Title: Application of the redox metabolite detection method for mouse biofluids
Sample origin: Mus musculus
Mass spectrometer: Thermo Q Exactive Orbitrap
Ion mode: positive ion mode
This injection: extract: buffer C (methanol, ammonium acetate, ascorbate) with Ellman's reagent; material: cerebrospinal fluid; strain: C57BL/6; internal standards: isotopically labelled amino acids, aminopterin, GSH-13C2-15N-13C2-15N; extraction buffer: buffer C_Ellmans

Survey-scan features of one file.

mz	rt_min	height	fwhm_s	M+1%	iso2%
384.310	1.80	1.9e4	9	-	-
628.193	1.82	5.3e4	9	59	-
535.264	1.82	3.7e4	47	-	-
776.229	1.82	3.7e4	7	-	-
445.119	1.82	3.6e4	19	-	-
850.248	1.82	3.2e4	6	-	-
280.162	1.82	2.5e4	24	-	-
371.100	1.85	7.1e4	12	-	-
297.082	1.85	4.0e4	13	-	-
484.948	1.85	3.5e4	7	-	-
247.226	1.85	3.0e4	48	-	-
419.103	1.87	6.5e4	6	-	-
914.959	1.87	4.4e4	7	-	-
459.360	1.87	3.6e4	12	-	-
369.351	1.87	3.0e4	26	-	-
445.332	1.87	2.8e4	27	-	-
505.411	1.90	8.9e4	12	-	-
392.253	1.90	8.0e4	10	-	-
530.071	1.90	6.5e4	10	-	-
413.340	1.90	5.8e4	10	-	-
223.063	1.90	5.7e4	24	-	-
464.963	1.90	5.1e4	6	-	-
483.309	1.90	4.8e4	12	-	-
427.246	1.90	4.5e4	7	-	-
437.311	1.90	4.2e4	10	-	-
358.200	1.90	4.1e4	44	-	-
505.980	1.90	4.1e4	6	-	-
438.971	1.90	3.6e4	7	-	-
658.508	1.90	3.1e4	30	-	-
193.122	1.90	2.8e4	29	-	-
465.343	1.92	1.1e5	12	28	-
378.968	1.92	6.9e4	12	-	-
760.218	1.92	3.7e4	33	-	-
291.252	1.92	3.5e4	48	-	-
185.153	1.92	2.1e4	18	-	-
448.950	1.95	8.0e4	9	-	-
686.200	1.95	5.7e4	24	-	-
464.948	1.95	5.5e4	6	-	-
864.943	1.95	5.0e4	6	-	-
264.253	1.95	4.7e4	7	-	-
388.211	1.95	4.7e4	19	-	-
337.296	1.95	3.0e4	47	-	-
287.148	1.97	8.8e4	10	-	-
484.083	1.97	6.8e4	9	-	-
374.062	1.97	6.7e4	146	-	-
260.149	1.97	4.9e4	9	-	-
442.236	1.97	4.7e4	9	-	-
299.161	1.97	4.7e4	7	-	-
343.187	1.97	3.4e4	16	-	-
241.154	1.97	3.2e4	7	-	-
240.142	1.97	3.0e4	83	-	-
315.122	2.00	9.4e4	12	-	-
639.014	2.00	9.1e4	10	-	-
567.003	2.00	8.3e4	9	-	-
332.149	2.00	7.3e4	10	-	-
359.204	2.00	7.0e4	10	-	-
356.242	2.00	6.8e4	9	-	-
311.185	2.00	6.5e4	9	-	-
758.219	2.00	6.2e4	42	69	-
424.026	2.00	5.4e4	6	-	-
177.054	2.00	5.3e4	24	-	-
395.036	2.00	4.8e4	9	-	-
243.122	2.00	4.5e4	10	-	-
397.178	2.00	4.0e4	6	-	-
288.180	2.00	3.2e4	7	-	-
288.253	2.00	2.4e4	12	-	-
469.084	2.02	6.0e4	9	-	-
449.294	2.02	4.1e4	25	-	-
333.090	2.02	3.8e4	6	-	-
223.169	2.02	3.4e4	12	-	-
249.206	2.05	4.5e4	11	-	-
334.337	2.05	4.3e4	18	-	-
225.148	2.05	4.2e4	12	-	-
284.221	2.05	4.2e4	9	-	-
237.185	2.05	3.9e4	12	-	-
139.075	2.05	3.4e4	27	-	-
115.075	2.05	3.2e4	75	-	-
308.206	2.05	3.1e4	11	-	-
411.178	2.05	2.7e4	84	-	-
517.388	2.05	2.5e4	15	-	-
173.153	2.07	9.6e4	12	-	-
211.169	2.07	8.0e4	26	-	-
239.127	2.07	5.7e4	17	-	-
189.148	2.07	4.1e4	51	-	-
332.279	2.07	3.6e4	9	-	-
616.477	2.07	3.2e4	35	-	-
143.039	2.07	3.1e4	39	-	-
309.226	2.10	6.6e4	35	-	-
301.284	2.10	6.4e4	21	-	-
197.153	2.10	5.8e4	32	-	-
191.143	2.10	3.7e4	14	-	-
149.013	2.10	3.0e4	11	-	-
780.705	2.10	2.6e4	14	-	-
200.164	2.12	7.6e4	30	-	-
489.359	2.12	3.9e4	200	-	-
358.979	2.12	3.4e4	12	-	-
654.564	2.12	3.1e4	23	-	-
238.199	2.15	8.4e4	15	-	-
259.237	2.15	7.7e4	24	-	-
220.133	2.15	6.4e4	21	-	-
179.143	2.15	3.8e4	24	-	-
218.153	2.15	3.5e4	12	-	-
262.164	2.15	2.8e4	11	-	-
183.138	2.15	2.7e4	8	-	-
279.093	2.15	2.3e4	9	-	-
613.350	2.17	6.0e4	11	-	-
238.002	2.17	5.3e4	14	-	-
254.075	2.17	4.8e4	8	-	-
297.136	2.17	4.7e4	9	-	-
853.800	2.17	2.7e4	56	-	-
564.357	2.20	7.2e4	9	-	-
238.119	2.20	6.3e4	9	-	-
198.185	2.20	5.3e4	12	-	-
234.148	2.20	4.8e4	20	-	-
241.093	2.20	4.6e4	11	-	-
608.384	2.20	4.6e4	9	-	-
240.195	2.20	4.5e4	8	-	-
244.932	2.20	4.1e4	11	-	-
97.991	2.20	3.9e4	97	-	-
821.739	2.20	3.5e4	21	-	-
205.137	2.20	3.4e4	149	-	-
229.235	2.20	3.4e4	21	-	-
296.242	2.20	3.0e4	12	-	-
839.784	2.20	2.9e4	21	-	-
408.272	2.22	7.4e4	53	-	-
222.086	2.22	6.5e4	12	-	-
144.927	2.22	6.4e4	15	-	-
459.067	2.22	5.9e4	9	-	-
370.431	2.22	4.9e4	111	-	-
175.148	2.22	4.6e4	21	-	-
152.026	2.22	4.4e4	8	-	-
186.149	2.22	4.4e4	106	-	-
109.101	2.22	4.3e4	23	-	-
237.169	2.22	4.1e4	38	-	-
150.112	2.22	4.1e4	137	-	-
240.142	2.22	4.0e4	14	-	-
364.136	2.22	3.8e4	146	-	-
123.080	2.22	3.7e4	105	-	-
272.258	2.22	3.6e4	30	-	-
139.018	2.22	3.5e4	11	-	-
835.755	2.22	3.3e4	18	-	-
317.279	2.25	5.8e4	8	-	-
224.174	2.25	5.3e4	11	-	-
183.101	2.25	4.9e4	47	-	-
168.039	2.25	4.7e4	9	-	-
280.104	2.25	4.1e4	14	-	-
444.308	2.25	4.1e4	133	-	-
162.099	2.25	3.4e4	20	-	-
224.098	2.27	9.9e4	11	-	-
115.054	2.27	7.6e4	32	-	-
246.065	2.27	7.1e4	9	-	-
165.010	2.27	6.8e4	17	-	-
107.070	2.27	4.3e4	109	-	-
140.118	2.27	4.0e4	97	-	-
199.217	2.27	3.4e4	15	-	-
343.295	2.30	7.1e4	12	-	-
416.284	2.30	5.3e4	8	-	-
191.043	2.30	4.6e4	11	-	-
236.083	2.30	4.4e4	14	-	-
621.438	2.30	4.3e4	93	-	-
243.206	2.30	4.3e4	17	-	-
227.078	2.30	4.2e4	6	-	-
220.177	2.30	3.9e4	45	-	-
270.315	2.30	3.9e4	6	-	-
449.293	2.30	3.7e4	72	-	-
99.055	2.30	3.1e4	45	-	-
193.143	2.32	1.0e5	18	-	-
275.232	2.32	1.0e5	8	-	-
267.116	2.32	9.1e4	8	-	-
226.069	2.32	7.2e4	11	-	-
518.004	2.32	6.9e4	8	-	-
268.073	2.32	6.2e4	9	-	-
165.046	2.32	6.0e4	14	-	-
122.096	2.32	5.7e4	14	-	-
324.143	2.32	5.7e4	6	-	-
357.282	2.32	4.9e4	230	-	-
165.028	2.32	4.8e4	23	-	-
141.010	2.32	3.7e4	14	-	-
193.122	2.32	3.7e4	27	-	-
116.062	2.32	3.5e4	6	-	-
372.258	2.35	1.1e5	8	-	-
327.201	2.35	7.9e4	8	-	-
432.237	2.35	4.7e4	42	-	-
358.200	2.35	4.6e4	72	-	-
128.062	2.35	4.0e4	18	-	-
173.119	2.35	3.7e4	8	-	-
289.273	2.35	2.9e4	39	-	-
566.994	2.37	5.2e4	8	-	-
158.117	2.37	4.3e4	53	-	-
422.337	2.37	3.6e4	17	-	-
355.284	2.37	3.6e4	132	-	-
219.057	2.40	6.1e4	6	-	-
327.064	2.42	9.6e4	8	-	-
563.053	2.42	9.5e4	6	-	-
571.941	2.42	4.5e4	6	-	-
405.299	2.42	3.1e4	17	-	-
181.079	2.45	9.5e4	8	-	-
561.959	2.45	9.0e4	9	-	-
270.088	2.45	6.4e4	9	-	-
418.264	2.45	5.8e4	6	-	-
